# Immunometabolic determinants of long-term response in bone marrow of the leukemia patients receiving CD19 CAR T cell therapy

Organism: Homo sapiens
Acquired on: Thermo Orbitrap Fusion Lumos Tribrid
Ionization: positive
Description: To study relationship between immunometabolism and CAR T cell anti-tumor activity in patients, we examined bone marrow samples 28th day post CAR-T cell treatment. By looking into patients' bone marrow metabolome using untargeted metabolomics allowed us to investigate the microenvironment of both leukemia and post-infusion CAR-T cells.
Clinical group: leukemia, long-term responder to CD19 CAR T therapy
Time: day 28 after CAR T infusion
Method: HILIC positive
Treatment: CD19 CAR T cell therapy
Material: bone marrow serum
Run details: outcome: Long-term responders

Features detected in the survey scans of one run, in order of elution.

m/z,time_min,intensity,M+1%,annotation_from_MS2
314.1811,6.37,3.6e6,12,
265.1771,6.39,2.9e6,12,
137.0710,6.46,1.6e7,8,1-Methylnicotinamide; C7H9N2O [M]+
158.1176,6.46,7.4e6,9,
120.0808,6.51,3.4e7,-,
171.1127,6.51,1.4e7,8,
118.0651,6.52,4.9e6,-,
227.0792,6.52,2.8e6,14,
167.0895,6.53,1.2e8,8,
166.0864,6.53,8.4e7,-,
121.0840,6.53,5.7e7,7,
120.0808,6.53,4.2e7,-,
188.0706,6.53,2.5e7,11,
205.0971,6.53,2.1e7,12,Tryptophan; C11H12N2O2 [M+H]+
104.0575,6.53,6.8e6,7,
103.0542,6.53,5.2e6,-,
119.0685,6.53,2.1e6,8,
259.0496,6.55,2.7e7,8,C8H11N4O4S+
623.2524,6.58,2.6e6,28,
144.1019,6.59,8.1e7,-,
132.1019,6.59,5.0e7,0,C6H14NO2+
481.1318,6.59,7.8e6,22,
396.0429,6.59,2.3e6,14,
86.0964,6.60,1.5e7,6,C5H12N+
209.0920,6.60,7.2e6,10,Kynurenine; C10H12N2O3 [M+H]+
159.1128,6.60,3.8e6,7,C7H15N2O2+
495.1260,6.60,2.4e6,26,
192.0655,6.60,2.2e6,11,C10H10NO3+
474.1966,6.61,3.1e7,23,
167.1629,6.61,2.3e7,7,
588.2647,6.61,1.4e7,31,
263.1278,6.61,5.6e6,18,
281.1383,6.61,4.3e6,19,
133.1052,6.61,3.4e6,7,
144.1019,6.61,1.1e8,0,
86.0964,6.61,1.5e7,6,C5H12N+
479.1520,6.61,1.1e7,22,
145.1051,6.61,8.5e6,2,
84.0808,6.61,3.5e6,-,
130.0863,6.63,1.4e7,7,C6H12NO2+
